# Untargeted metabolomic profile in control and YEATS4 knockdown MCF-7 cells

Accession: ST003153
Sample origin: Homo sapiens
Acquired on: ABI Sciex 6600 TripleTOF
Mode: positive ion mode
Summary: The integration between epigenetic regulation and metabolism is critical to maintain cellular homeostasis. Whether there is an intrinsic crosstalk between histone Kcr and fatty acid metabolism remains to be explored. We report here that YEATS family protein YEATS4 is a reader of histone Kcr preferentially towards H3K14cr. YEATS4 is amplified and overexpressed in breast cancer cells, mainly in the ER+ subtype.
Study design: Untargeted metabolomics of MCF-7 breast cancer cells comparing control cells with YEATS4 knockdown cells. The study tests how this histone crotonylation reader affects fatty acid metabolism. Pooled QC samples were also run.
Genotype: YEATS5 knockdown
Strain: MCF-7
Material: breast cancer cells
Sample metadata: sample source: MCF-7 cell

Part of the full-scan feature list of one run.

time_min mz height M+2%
6.34 160.084 4.0e3 -
6.34 373.221 4.0e3 -
6.34 352.070 3.5e3 -
6.34 369.228 3.2e3 -
6.34 201.023 2.6e3 -
6.34 1059.102 2.4e3 -
6.34 388.197 2.4e3 -
6.34 166.059 2.1e3 -
6.34 715.237 2.1e3 -
6.34 62.930 1.9e3 -
6.34 672.218 1.7e3 -
6.34 573.844 1.7e3 -
6.34 346.175 1.7e3 -
6.34 368.045 1.5e3 -
6.34 333.226 1.3e3 -
6.35 416.240 5.9e3 -
6.35 399.160 2.3e3 -
6.35 357.230 1.8e3 -
6.35 588.314 1.5e3 -
6.36 284.171 3.8e3 -
6.36 222.900 3.6e3 -
6.36 371.330 2.8e3 -
6.36 152.075 1.9e3 -
6.38 302.147 1.3e4 -
6.38 162.118 1.2e4 -
6.38 355.025 1.1e4 -
6.38 357.021 5.8e3 -
6.38 359.022 4.8e3 -
6.38 279.170 4.1e3 -
6.38 233.924 3.2e3 -
6.38 324.129 2.9e3 -
6.38 447.236 1.4e3 -
6.38 662.122 1.3e3 -
6.39 74.062 4.8e3 -
6.39 437.204 3.4e3 -
6.39 476.266 3.2e3 -
6.39 144.986 3.1e3 -
6.39 132.080 2.6e3 -
6.39 262.061 2.3e3 -
6.39 355.212 2.0e3 -
6.39 340.099 1.8e3 -
6.39 304.072 1.5e3 -
6.39 323.158 1.4e3 -
6.40 474.193 1.1e4 -
6.40 459.187 7.7e3 -
6.40 116.074 4.5e3 -
6.40 144.070 4.4e3 -
6.40 304.198 3.6e3 -
6.40 458.250 3.6e3 -
6.40 231.107 2.4e3 -
6.40 209.146 2.1e3 -
6.40 387.215 1.6e3 -
6.40 389.231 1.4e3 -
6.41 272.182 6.5e3 -
6.41 171.101 2.5e3 -
6.41 443.230 1.6e3 -
6.42 280.103 7.7e3 -
6.42 252.116 6.9e3 -
6.42 220.902 4.3e3 -
6.42 172.077 3.4e3 -
6.42 235.921 2.7e3 -
6.42 951.331 2.7e3 -
6.42 951.535 2.1e3 -
6.42 951.731 1.7e3 -
6.42 457.129 1.3e3 -
6.43 252.119 7.1e3 -
6.43 131.966 2.5e3 -
6.43 433.222 2.1e3 -
6.43 105.956 1.8e3 -
6.43 378.192 1.6e3 -
6.43 429.213 1.5e3 -
6.43 573.786 1.5e3 -
6.44 260.182 7.6e3 -
6.44 347.204 3.6e3 -
6.44 348.084 3.5e3 -
6.44 201.206 3.5e3 -
6.45 415.160 1.2e4 -
6.45 198.092 1.1e4 -
6.45 431.134 4.9e3 -
6.45 393.177 3.6e3 -
6.45 353.949 3.1e3 -
6.45 233.921 2.9e3 -
6.45 214.066 2.8e3 -
6.45 169.063 2.0e3 -
6.45 931.491 1.3e3 -
6.46 219.105 3.3e3 -
6.46 1083.618 2.2e3 -
6.46 1083.954 2.0e3 -
6.48 387.204 4.6e3 -
6.48 759.441 3.5e3 -
6.48 380.224 3.3e3 -
6.48 178.065 2.3e3 -
6.48 545.351 1.8e3 -
6.48 784.492 1.8e3 -
6.48 888.778 1.7e3 -
6.48 563.310 1.6e3 -
6.48 187.079 1.5e3 -
6.48 392.747 1.3e3 -
6.49 807.433 2.7e3 -
6.49 474.279 1.8e3 -
6.49 889.030 1.4e3 -
6.49 1135.513 1.4e3 -
6.50 227.110 5.6e3 -
6.50 256.104 5.3e3 -
6.50 862.502 1.4e3 -
6.51 285.130 5.6e3 -
6.51 495.199 4.4e3 -
6.51 551.265 4.1e3 -
6.51 261.154 2.9e3 -
6.51 473.218 2.8e3 -
6.51 365.119 2.8e3 -
6.51 235.101 2.0e3 -
6.51 511.176 1.7e3 -
6.51 937.479 1.5e3 -
6.53 529.283 3.1e3 -
6.53 513.147 2.5e3 -
6.53 531.214 2.5e3 -
6.53 267.105 2.4e3 -
6.53 270.155 1.9e3 -
6.53 681.354 1.7e3 -
6.53 670.361 1.4e3 -
6.54 634.356 4.3e3 -
6.54 103.958 3.2e3 -
6.54 1181.075 2.2e3 -
6.54 241.139 1.8e3 -
6.54 558.114 1.6e3 -
6.55 276.130 9.1e3 -
6.55 316.163 8.7e3 -
6.55 399.203 8.6e3 -
6.55 622.308 6.9e3 -
6.55 536.134 4.5e3 -
6.55 249.118 4.4e3 -
6.55 600.323 3.9e3 -
6.55 260.061 3.0e3 -
6.55 298.112 2.9e3 -
6.55 638.281 1.9e3 -
6.55 311.103 1.9e3 -
6.55 582.274 1.6e3 -
6.56 445.170 1.8e3 -
6.56 182.086 1.5e3 -
6.56 560.296 1.4e3 -
6.58 175.125 6.3e3 -
6.58 417.225 5.3e3 -
6.58 359.170 3.3e3 -
6.58 548.296 3.2e3 -
6.58 459.256 3.1e3 -
6.58 236.651 3.1e3 -
6.58 355.105 2.8e3 -
6.58 342.180 2.5e3 -
6.58 412.714 2.4e3 -
6.58 444.264 2.3e3 -
6.58 435.102 1.5e3 -
6.59 177.039 1.3e4 -
6.59 347.099 1.3e4 -
6.59 345.098 6.5e3 -
6.59 373.224 6.3e3 -
6.59 288.130 5.0e3 -
6.59 204.094 4.1e3 -
6.59 363.166 3.9e3 -
6.59 373.094 3.7e3 -
6.59 387.168 3.4e3 -
6.59 1095.594 2.4e3 28
6.59 473.778 2.2e3 -
6.59 361.072 1.9e3 -
6.59 409.151 1.8e3 -
6.59 355.948 1.6e3 -
6.59 222.062 1.4e3 -
6.59 559.289 1.3e3 -
6.60 419.207 6.4e3 -
6.60 733.320 3.4e3 -
6.60 488.261 2.7e3 -
6.60 169.139 1.6e3 -
6.61 332.089 9.4e3 -
6.61 286.150 3.5e3 -
6.61 399.161 2.2e3 -
6.61 673.391 1.8e3 -
6.63 960.459 1.4e4 15
6.63 276.177 1.3e4 -
6.63 210.095 3.7e3 -
6.63 982.438 3.6e3 -
6.63 249.105 3.5e3 -
6.63 909.482 2.3e3 -
6.63 455.243 1.9e3 -
6.63 529.329 1.6e3 -
6.63 507.288 1.5e3 -
6.63 347.217 1.4e3 -
6.63 537.165 1.3e3 -
6.64 262.161 1.3e4 -
6.64 560.101 6.3e3 -
6.64 602.256 6.2e3 -
6.64 808.430 6.0e3 -
6.64 302.146 5.8e3 -
6.64 317.205 2.2e3 -
6.64 433.209 1.6e3 -
6.64 840.899 1.5e3 -
6.64 404.718 1.5e3 -
6.65 530.802 7.2e3 -
6.65 274.113 5.0e3 -
6.65 275.146 3.6e3 -
6.65 1060.599 2.9e3 -
6.65 486.250 2.7e3 -
6.65 248.170 2.6e3 -
6.65 867.324 1.8e3 -
6.67 385.187 1.2e4 -
6.67 361.185 1.0e4 -
6.67 205.092 9.0e3 -
6.67 666.159 8.0e3 8
6.67 244.175 3.7e3 -
6.67 1009.428 2.3e3 -
6.67 187.078 2.2e3 -
6.67 470.279 2.1e3 -
6.67 300.166 2.0e3 -
6.67 514.282 1.4e3 -
6.68 375.130 4.4e3 -
6.68 487.308 3.5e3 -
6.68 575.240 2.2e3 -
6.69 458.290 7.2e3 -
6.69 387.168 3.3e3 -
6.69 397.178 3.2e3 -
6.69 475.281 2.1e3 -
6.69 693.338 1.7e3 -
6.71 396.156 5.0e3 -
6.71 1053.478 4.5e3 -
6.71 250.997 4.1e3 -
6.71 671.351 3.3e3 -
6.71 374.229 3.0e3 -
6.71 740.386 2.7e3 -
6.71 578.326 2.4e3 -
6.71 497.168 1.5e3 -
6.71 771.974 1.4e3 -
6.72 345.119 1.3e4 -
6.72 344.080 1.2e4 -
6.72 315.092 7.8e3 -
6.72 132.070 6.4e3 -
6.72 391.197 5.9e3 -
6.72 112.053 5.1e3 -
6.72 304.072 3.7e3 -
6.72 338.078 2.5e3 -
6.72 495.120 2.5e3 -
6.72 504.252 1.7e3 -
6.72 550.150 1.5e3 -
6.73 272.098 3.2e3 -
6.73 556.298 2.8e3 -
6.73 362.095 2.5e3 -
6.73 136.926 1.5e3 -
6.73 531.156 1.5e3 -
6.74 370.067 1.2e4 -
6.74 282.129 8.1e3 -
6.74 521.121 8.1e3 12
6.74 452.063 4.6e3 -
6.74 468.117 3.7e3 -
6.74 492.211 2.7e3 -
6.74 857.481 2.7e3 -
6.74 410.007 2.6e3 -
6.74 418.220 2.5e3 -
6.74 113.003 2.1e3 -
6.74 717.143 2.0e3 -
6.74 587.144 2.0e3 -
6.74 451.065 1.9e3 -
6.74 439.234 1.8e3 -
6.74 374.080 1.5e3 -
6.75 695.160 6.9e3 -
6.75 470.162 5.7e3 -
6.75 977.177 5.0e3 -
6.75 431.090 4.2e3 -
6.75 458.244 4.1e3 -
6.75 119.038 4.0e3 -
6.75 191.072 3.2e3 -
6.75 347.582 3.2e3 -
6.75 341.195 2.1e3 -
6.75 425.222 1.6e3 -
6.75 153.071 1.5e3 -
6.75 111.059 1.4e3 -
6.77 433.220 6.3e3 -
6.77 694.157 5.6e3 -
6.77 83.012 2.4e3 -
6.77 274.981 1.7e3 -
6.77 846.997 1.5e3 -
6.77 993.141 1.4e3 -
6.78 811.206 1.3e4 -
6.78 109.031 7.2e3 -
6.78 1029.162 6.2e3 17
6.78 611.120 5.0e3 -
6.78 1034.123 4.5e3 -
6.78 572.091 3.9e3 -
6.78 421.081 3.2e3 -
6.78 915.213 3.2e3 28
6.78 741.157 2.8e3 -
6.78 827.077 2.7e3 -
6.78 213.024 2.6e3 -
6.78 1156.129 2.3e3 -
6.78 606.251 1.8e3 -
6.78 82.067 1.5e3 -
6.78 203.474 1.3e3 -
6.79 646.066 1.3e4 -
6.79 1050.087 2.1e3 -
6.79 920.182 2.1e3 -
6.79 69.035 1.7e3 -
6.80 325.055 8.1e3 -
6.80 98.063 7.8e3 -
6.80 97.031 5.9e3 -
6.81 127.043 7.1e3 -
6.81 427.008 6.5e3 -
6.81 108.047 4.9e3 -
6.81 831.028 3.7e3 -
6.81 80.051 2.4e3 -
6.82 551.172 2.8e3 -
6.82 752.103 2.8e3 -
6.82 266.099 1.9e3 -
6.82 780.132 1.8e3 -
6.83 1068.167 7.8e3 -
6.83 488.255 5.3e3 -
6.83 655.105 4.0e3 -
6.83 471.247 3.3e3 -
6.83 307.093 2.9e3 -
6.83 652.081 2.2e3 -
6.83 386.033 2.1e3 -
6.83 825.424 2.0e3 -
6.83 380.714 2.0e3 -
6.83 527.306 1.8e3 -
6.83 858.833 1.8e3 -
6.83 380.136 1.6e3 -
6.83 346.068 1.5e3 -
6.84 351.092 3.5e3 -
6.84 747.367 2.8e3 -
6.84 720.333 2.7e3 -
6.84 544.256 2.5e3 -
6.84 248.106 2.2e3 -
6.84 444.106 2.1e3 -
6.84 231.107 1.8e3 -
6.84 178.077 1.5e3 -
6.85 1011.224 1.3e4 19
6.85 416.243 1.2e4 -
6.85 683.119 8.4e3 -
6.85 580.040 8.1e3 12
6.85 80.976 5.9e3 -
6.85 675.132 5.3e3 -
6.85 724.112 4.2e3 -
6.85 1014.691 4.0e3 -
6.85 1006.711 3.3e3 -
6.85 859.015 3.0e3 -
6.85 858.144 2.7e3 -
6.85 529.083 2.4e3 -
6.85 844.154 2.4e3 -
6.85 768.408 2.3e3 -
6.85 327.021 2.0e3 -
6.85 622.089 1.9e3 -
6.85 769.630 1.8e3 -
6.85 916.447 1.7e3 -
6.85 518.291 1.6e3 -
6.85 760.426 1.5e3 -
6.86 416.239 1.2e4 -
6.86 769.129 6.6e3 -
6.86 768.123 6.0e3 -
6.86 702.102 4.8e3 -
6.86 734.332 4.8e3 -
6.86 375.202 4.1e3 -
6.86 619.282 3.6e3 -
6.86 441.188 2.5e3 -
6.86 1033.207 2.3e3 -
6.86 690.145 2.3e3 -
6.86 210.975 2.3e3 -
6.86 874.114 2.2e3 -
6.86 536.186 1.9e3 -
6.86 361.083 1.9e3 -
6.86 562.028 1.9e3 -
6.86 291.075 1.9e3 -
6.86 437.561 1.8e3 -
6.86 641.266 1.7e3 -
6.86 497.168 1.7e3 -
6.86 645.830 1.7e3 -
6.86 523.570 1.4e3 -
6.86 465.998 1.4e3 -
6.86 100.078 1.3e3 -
6.87 133.065 7.6e3 -
6.87 801.478 7.3e3 -
6.87 205.093 6.3e3 -
6.87 195.009 4.8e3 -
6.87 137.069 4.2e3 -
6.87 225.215 4.1e3 -
6.87 568.207 3.9e3 -
6.87 752.058 3.7e3 -
6.87 317.205 3.5e3 -
6.87 185.083 3.0e3 -
6.87 412.154 3.0e3 -
6.87 268.116 2.5e3 -
6.87 461.209 2.5e3 -
6.87 492.212 2.5e3 -
6.87 401.241 2.4e3 -
6.87 767.128 2.2e3 -
6.87 264.117 2.0e3 -
6.87 280.108 1.9e3 -
6.87 365.152 1.8e3 -
6.87 408.125 1.8e3 -
6.87 1017.502 1.6e3 -
6.87 146.031 1.6e3 -
6.87 171.101 1.5e3 -
6.87 466.004 1.3e3 -
6.88 427.065 4.9e3 -
6.88 397.181 3.4e3 -
